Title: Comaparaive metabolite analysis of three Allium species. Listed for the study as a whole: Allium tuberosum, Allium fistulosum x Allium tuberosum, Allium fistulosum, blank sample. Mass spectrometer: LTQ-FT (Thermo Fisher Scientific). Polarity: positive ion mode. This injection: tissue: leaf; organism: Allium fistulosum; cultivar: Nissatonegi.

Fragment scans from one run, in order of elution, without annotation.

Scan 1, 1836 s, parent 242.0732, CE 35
95.082 9
97.044 7
102.059 8
118.965 5
147.915 7
156.117 4
160.063 10
168.049 34
170.110 5
176.046 5
185.161 4
191.211 6
199.140 6
201.023 77
204.200 29
204.923 9
205.900 28
207.065 9
212.217 17
215.083 5
216.865 9
218.203 10
219.008 5
224.229 100
225.161 7
228.185 16
229.050 17
233.045 47

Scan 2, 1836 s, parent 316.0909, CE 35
123.024 12
134.162 10
164.186 11
218.812 27
239.189 17
242.893 35
246.229 13
248.202 13
257.011 17
258.272 12
261.313 20
263.024 10
264.748 9
270.126 32
273.092 41
273.919 22
275.032 96
279.103 10
280.181 16
285.928 25
287.870 58
295.366 11
298.263 100
300.350 14
304.222 14
306.052 26
307.017 18
312.016 13

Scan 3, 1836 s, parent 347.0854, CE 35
151.085 20
161.875 15
226.892 18
239.221 18
255.239 16
260.716 25
268.883 36
279.206 13
282.148 14
282.958 38
291.080 12
297.193 24
300.192 24
301.163 95
303.268 36
304.084 16
305.865 45
309.905 43
310.912 20
315.053 33
320.025 27
322.079 64
328.140 48
329.095 100
332.056 33
337.364 29
340.036 17
342.848 15

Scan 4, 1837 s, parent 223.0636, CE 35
207.081 100
209.021 7

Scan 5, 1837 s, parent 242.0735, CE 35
102.093 21
108.003 7
114.063 10
125.141 13
165.914 6
168.121 27
169.136 18
171.080 40
176.047 14
178.138 21
178.921 10
184.129 40
196.138 12
200.210 41
201.047 100
205.802 12
209.222 15
212.105 15
216.095 22
218.887 24
221.131 18
224.174 94
224.896 29
226.032 21
229.145 35
231.995 16
232.915 64
234.195 47

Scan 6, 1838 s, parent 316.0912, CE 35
157.103 9
171.185 14
182.136 7
209.791 8
211.189 14
216.182 15
218.924 7
227.115 9
228.171 11
235.864 7
241.062 14
242.153 10
257.289 14
257.898 16
260.877 29
269.914 21
271.790 27
273.064 42
274.338 8
275.048 100
279.132 17
282.803 9
284.117 10
288.153 36
294.274 9
297.162 13
298.237 71
307.352 18

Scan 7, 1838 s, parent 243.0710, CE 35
77.057 7
102.058 11
113.107 45
116.967 9
121.112 24
131.087 19
143.032 20
145.045 30
147.178 83
153.007 92
157.099 10
157.894 8
163.103 64
169.080 16
173.215 14
197.099 14
199.067 16
199.998 12
200.880 16
202.037 46
207.244 10
208.248 9
215.170 9
220.141 9
221.896 19
222.802 27
225.231 100
233.891 43

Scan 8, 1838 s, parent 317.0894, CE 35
115.056 12
196.990 22
206.181 13
207.007 14
217.277 14
237.046 8
239.296 9
245.125 43
258.247 10
258.902 10
261.143 34
271.096 100
271.702 14
273.124 22
275.130 31
275.969 39
280.865 20
283.151 7
285.028 39
288.908 16
289.837 19
290.949 7
294.690 33
299.254 79
299.930 12
300.784 12
308.100 15
308.857 11

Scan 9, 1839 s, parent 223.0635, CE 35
207.073 100
209.056 8

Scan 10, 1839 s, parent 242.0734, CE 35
80.983 16
114.086 8
121.139 12
152.194 20
156.968 14
158.114 11
168.165 37
169.084 22
170.110 7
171.130 13
173.043 5
176.972 16
184.070 8
186.156 9
196.071 29
197.040 6
198.094 38
200.135 12
201.036 100
203.925 41
206.081 60
210.966 28
214.154 23
218.982 39
223.203 19
224.241 91
233.296 28
234.933 46

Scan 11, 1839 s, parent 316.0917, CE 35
114.088 6
173.067 5
175.113 6
177.095 9
179.017 5
181.988 13
196.937 9
218.204 7
226.005 5
227.077 9
235.056 7
245.216 6
252.161 9
252.777 5
256.320 13
260.110 21
261.071 24
269.060 25
269.989 16
272.173 19
274.963 100
283.156 10
284.974 7
297.047 5
297.785 5
299.968 9
301.114 5
307.909 8

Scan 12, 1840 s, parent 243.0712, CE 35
88.987 6
97.024 8
103.072 7
113.127 23
117.030 13
121.012 15
131.126 11
137.032 10
145.156 15
146.023 20
147.157 49
153.022 100
162.849 17
163.859 3
168.969 12
177.112 4
180.129 7
196.956 4
199.067 12
202.153 24
205.198 5
221.117 10
225.105 64
227.153 3
227.850 11
233.955 24
235.221 37
235.827 22

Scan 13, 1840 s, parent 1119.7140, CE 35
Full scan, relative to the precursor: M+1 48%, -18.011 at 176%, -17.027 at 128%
420.432 9
507.123 9
560.488 28
608.217 13
814.056 14
823.247 11
852.475 7
891.118 17
1014.535 18
1039.634 17
1044.338 10
1086.604 47
1096.039 100
1100.137 5
1101.837 64

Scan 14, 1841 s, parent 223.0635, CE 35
207.069 100
209.025 7

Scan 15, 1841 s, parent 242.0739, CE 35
85.023 9
123.050 7
124.921 5
130.118 6
150.043 2
153.065 4
169.137 13
170.069 5
175.988 8
177.098 41
178.000 6
185.147 39
185.835 3
193.863 3
197.976 30
200.086 19
200.966 100
204.248 8
205.151 11
206.093 21
211.048 5
212.150 7
218.105 5
223.033 14
224.241 87
226.209 4
233.130 42
234.751 8

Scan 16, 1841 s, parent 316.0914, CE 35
115.097 13
124.975 12
133.140 26
144.922 12
148.083 17
177.185 29
180.939 20
204.234 16
207.024 12
215.070 13
220.209 11
227.094 17
243.992 16
246.960 14
255.108 22
258.122 19
261.194 46
269.820 14
274.931 100
278.975 25
287.020 15
287.907 17
290.260 39
297.028 37
298.197 99
299.220 23
307.128 32
308.110 11

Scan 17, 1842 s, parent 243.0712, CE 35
73.081 16
89.081 7
121.150 10
131.026 10
136.986 8
145.179 13
146.928 59
152.936 100
159.156 3
162.831 24
165.014 3
168.965 28
171.173 4
175.118 16
183.097 6
188.107 9
189.072 5
199.100 9
200.935 20
202.082 29
211.171 5
214.100 14
214.768 4
225.171 83
228.105 4
230.034 6
233.852 5
234.867 36

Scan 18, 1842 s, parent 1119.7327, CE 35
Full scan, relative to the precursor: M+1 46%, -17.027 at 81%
584.210 20
612.123 20
643.047 100
645.080 61
813.030 21
987.956 18
1011.252 31
1042.135 93
1055.447 44
1101.886 68
1102.594 47

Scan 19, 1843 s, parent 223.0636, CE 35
207.022 100
208.996 9

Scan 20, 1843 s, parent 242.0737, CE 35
81.047 8
85.048 7
88.049 25
115.991 9
157.117 21
163.182 8
167.922 7
168.875 8
178.198 6
184.210 11
193.060 13
197.096 5
198.248 5
199.167 7
200.882 100
201.933 8
204.001 57
204.967 21
206.263 27
210.193 9
211.976 13
214.253 44
223.095 6
224.097 52
225.039 14
226.157 20
232.909 45
234.199 46

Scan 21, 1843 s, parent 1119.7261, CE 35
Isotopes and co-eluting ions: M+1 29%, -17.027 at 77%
500.388 19
551.193 5
552.422 5
598.195 42
908.342 38
988.117 21
1045.182 100

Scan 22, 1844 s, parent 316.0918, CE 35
113.959 18
177.070 11
188.073 16
209.015 8
218.020 10
220.047 9
226.980 12
231.201 11
240.861 9
244.773 8
253.184 11
254.919 10
257.238 12
261.250 34
270.175 24
271.091 10
273.164 22
275.005 65
278.287 15
283.861 8
286.237 46
287.999 51
297.247 7
298.225 100
300.245 8
300.937 27
304.797 14
307.914 16

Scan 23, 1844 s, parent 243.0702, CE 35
73.096 10
77.029 5
97.106 5
99.012 5
113.128 11
120.983 12
123.073 5
131.101 5
133.123 5
136.102 6
137.008 6
145.145 33
146.159 26
147.093 63
152.999 100
162.943 30
165.197 7
187.229 22
192.806 9
197.124 7
199.065 6
199.955 5
201.208 10
202.012 68
225.198 61
233.833 57
235.074 38
235.740 22

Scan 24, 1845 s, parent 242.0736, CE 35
114.050 4
126.854 13
129.036 11
130.175 3
143.178 5
145.012 6
157.081 22
168.136 55
171.103 7
178.216 9
180.166 10
186.133 18
196.192 19
197.138 9
198.237 4
199.209 15
201.052 70
204.097 57
205.765 37
209.959 4
214.173 21
218.775 32
221.160 100
221.876 50
222.985 5
224.090 60
225.172 20

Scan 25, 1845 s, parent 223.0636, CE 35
207.022 100
209.048 7

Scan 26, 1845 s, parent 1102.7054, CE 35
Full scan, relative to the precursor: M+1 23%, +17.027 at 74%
339.186 9
340.258 4
357.287 3
485.300 11
486.198 24
487.381 5
504.378 7
505.130 7
598.344 3
607.280 8
608.286 7
616.482 4
633.314 3
647.223 16
648.409 23
665.318 71
666.333 100
745.670 3
835.273 5
892.454 16
893.399 12
970.909 4
971.557 4
989.529 5
1043.948 9
1044.650 21
1083.848 16
1084.693 38

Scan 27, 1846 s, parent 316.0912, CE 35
177.000 18
228.134 18
242.225 14
245.070 14
253.986 19
258.043 21
260.246 31
261.086 59
270.108 52
271.894 16
272.872 60
274.176 48
275.022 79
279.114 20
279.862 26
280.860 24
282.851 15
288.136 44
289.064 22
292.866 29
293.696 64
294.751 22
297.218 70
298.211 100
300.241 14
301.160 54
304.247 16
309.018 19

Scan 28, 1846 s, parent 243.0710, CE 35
72.978 15
88.096 15
109.959 21
112.973 26
121.056 28
137.100 18
143.083 20
145.070 34
146.943 72
153.059 69
162.855 25
169.034 21
171.129 12
173.203 53
182.955 11
187.061 13
199.052 17
200.227 12
201.089 17
202.078 63
207.224 14
209.245 11
215.094 22
219.970 25
221.116 9
225.227 100
231.773 17
234.779 50

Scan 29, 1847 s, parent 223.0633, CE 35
207.054 100
208.983 7

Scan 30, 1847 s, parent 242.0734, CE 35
80.994 7
83.023 4
121.040 3
130.026 13
140.098 13
149.096 6
156.049 5
160.088 9
166.025 9
167.128 17
169.056 10
179.110 4
180.164 11
181.194 19
186.106 5
195.982 11
196.824 7
197.817 9
199.205 11
200.906 92
203.931 16
204.762 3
206.252 15
207.080 8
210.113 7
223.123 32
224.207 100
225.102 2

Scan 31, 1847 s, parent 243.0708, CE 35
73.016 16
89.116 33
101.962 17
105.090 12
113.109 16
143.003 17
145.126 32
147.056 92
153.008 100
161.152 17
163.001 19
177.135 16
197.164 17
201.223 27
201.979 77
204.976 16
207.089 26
213.106 13
214.212 13
214.867 25
222.133 45
223.070 18
224.988 87
226.236 17
227.270 17
234.261 41
235.226 69
236.211 27

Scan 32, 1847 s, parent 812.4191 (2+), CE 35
666.727 12
667.555 3
671.969 2
680.229 21
680.997 35
681.906 3
722.740 3
723.566 11
728.667 5
737.234 100
738.068 23
788.838 14
789.523 8
794.188 8
795.080 3
802.791 10
995.484 3
996.378 2
1065.489 3
1066.504 5
1067.448 5
1164.522 5
1165.561 9
1166.557 15
1167.503 4
1222.607 4
1223.576 5
1224.598 2

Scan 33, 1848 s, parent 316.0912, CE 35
165.952 7
202.109 5
203.019 5
206.124 6
214.149 11
227.164 9
231.243 10
235.102 8
241.149 6
256.206 24
258.314 9
260.081 27
261.045 100
267.936 6
273.032 44
274.820 76
279.265 19
280.113 9
288.216 16
289.783 9
292.905 15
294.067 15
295.048 15
296.878 21
298.157 71
300.155 14
301.152 17
307.113 16

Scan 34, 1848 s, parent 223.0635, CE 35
207.073 100
209.067 7

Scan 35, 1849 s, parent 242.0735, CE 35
102.022 3
127.947 10
129.906 6
135.077 8
136.122 10
163.131 6
167.987 29
176.050 8
179.194 6
186.213 6
196.087 5
197.068 14
198.131 7
199.157 23
200.777 91
203.974 37
206.193 24
210.160 9
213.113 17
213.981 18
221.205 11
224.154 100
225.199 36
227.252 7
230.135 12
230.859 5
232.215 4
234.922 6

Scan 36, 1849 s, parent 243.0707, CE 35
102.029 6
102.939 11
130.992 10
137.003 25
145.053 21
147.145 56
152.961 79
161.026 27
163.214 14
173.091 4
186.884 12
193.218 6
197.113 45
199.008 30
201.082 39
202.048 100
207.242 7
211.028 9
213.211 7
214.243 13
215.165 17
217.204 5
225.066 81
227.774 14
229.107 7
230.108 7
231.251 15
235.194 15

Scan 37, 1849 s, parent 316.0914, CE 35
199.187 34
210.193 12
218.169 12
225.101 18
230.138 26
232.232 12
244.176 15
245.099 26
249.866 12
252.319 32
255.272 38
257.988 12
259.940 14
261.081 79
270.222 62
272.125 21
273.080 68
274.269 40
275.022 100
279.043 25
286.150 30
287.705 35
294.892 12
297.939 71
300.076 47
301.182 30
306.893 47
313.936 28

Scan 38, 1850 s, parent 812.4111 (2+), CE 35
665.717 2
666.740 11
667.607 3
680.235 21
681.015 38
682.105 3
723.222 14
724.122 3
728.309 3
728.960 3
736.704 31
737.508 100
738.508 5
788.871 15
789.564 6
794.160 11
795.131 2
802.659 9
995.438 2
996.436 3
1066.469 5
1067.479 4
1164.645 5
1165.600 10
1166.595 12
1167.598 4
1222.614 4
1223.601 7

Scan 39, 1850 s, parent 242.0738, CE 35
88.077 28
138.157 11
139.039 9
156.063 7
158.155 9
168.114 33
170.094 10
171.928 13
178.066 5
179.141 7
180.971 7
184.178 8
188.216 11
192.141 8
196.846 5
198.180 16
199.033 20
201.073 100
204.147 26
205.831 15
207.055 7
210.263 45
213.251 5
219.158 13
221.184 25
224.203 69
225.085 10
226.234 5

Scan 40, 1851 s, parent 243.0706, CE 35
89.126 22
94.997 21
96.116 3
99.081 8
120.840 18
139.078 14
143.018 5
144.106 12
144.868 4
146.017 14
147.050 79
152.984 39
155.030 7
157.177 16
162.950 10
169.068 15
170.213 11
175.961 5
180.050 6
185.136 11
197.957 4
199.225 6
201.940 99
207.124 8
215.251 49
225.236 100
226.225 12
229.240 10

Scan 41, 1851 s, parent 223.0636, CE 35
207.063 100
208.992 7

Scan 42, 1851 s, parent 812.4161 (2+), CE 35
308.218 3
666.237 7
667.045 11
680.224 17
681.033 53
682.102 4
722.805 6
723.662 14
728.216 3
728.840 4
736.898 52
737.620 100
738.468 7
788.855 20
789.669 9
794.230 13
794.978 4
802.769 12
994.674 3
996.378 3
1066.467 5
1067.503 7
1164.658 4
1165.561 11
1166.538 18
1167.615 6
1222.604 4
1223.602 8

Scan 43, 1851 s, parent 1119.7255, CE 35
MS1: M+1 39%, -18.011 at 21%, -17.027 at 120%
795.214 24
826.975 20
876.218 23
880.401 35
992.463 87
1041.522 30
1095.337 36
1101.505 100

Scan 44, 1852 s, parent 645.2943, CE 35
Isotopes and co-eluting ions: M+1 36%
448.213 4
460.248 3
480.111 3
490.181 4
492.138 15
522.115 6
595.205 4
613.134 100

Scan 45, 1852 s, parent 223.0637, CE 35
207.040 100
209.077 6

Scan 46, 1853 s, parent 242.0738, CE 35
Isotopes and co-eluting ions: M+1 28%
107.073 8
112.982 9
114.031 13
123.039 20
127.144 11
134.093 7
135.090 23
157.863 17
166.859 16
169.201 3
173.187 7
178.163 21
179.989 8
183.176 6
186.040 25
188.237 8
198.035 25
199.233 69
204.061 42
206.028 100
209.794 16
214.172 5
221.117 13
221.811 3
224.155 86
227.171 47
231.903 44

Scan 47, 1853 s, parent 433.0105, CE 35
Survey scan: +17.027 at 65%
224.218 9
292.282 13
302.196 8
342.104 6
343.098 9
344.167 9
344.985 12
358.838 7
360.118 7
368.755 8
369.403 6
373.046 8
376.303 6
388.285 12
389.184 6
398.959 6
400.039 62
400.969 23
405.410 13
409.739 14
410.758 8
413.167 16
414.228 74
415.185 71
416.193 100
417.066 57
418.044 7
423.379 9

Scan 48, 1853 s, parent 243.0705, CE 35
90.943 9
121.148 13
131.130 8
136.175 9
142.862 9
147.044 58
149.193 14
153.077 31
163.104 15
164.854 9
179.123 17
183.164 16
185.028 37
187.138 40
192.947 15
197.074 48
199.063 18
200.944 62
202.018 48
207.091 10
211.188 8
212.754 15
215.126 41
221.946 100
222.833 30
226.197 33
227.102 17
229.011 15

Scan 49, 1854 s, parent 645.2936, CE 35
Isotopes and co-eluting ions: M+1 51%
448.116 3
460.167 3
480.181 3
490.353 5
492.240 15
522.217 6
595.276 4
613.203 100

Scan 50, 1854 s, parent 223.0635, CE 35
207.047 100
209.099 7

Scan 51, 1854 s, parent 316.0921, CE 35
150.198 19
186.048 10
189.142 10
217.828 17
226.774 24
228.138 16
229.772 15
231.036 28
243.225 17
256.051 38
259.990 23
261.019 88
267.871 13
270.061 45
272.098 24
273.228 39
274.894 94
279.234 29
285.711 43
286.316 18
287.682 40
288.334 60
292.749 52
294.750 17
297.276 43
298.149 100
307.288 22
308.157 21
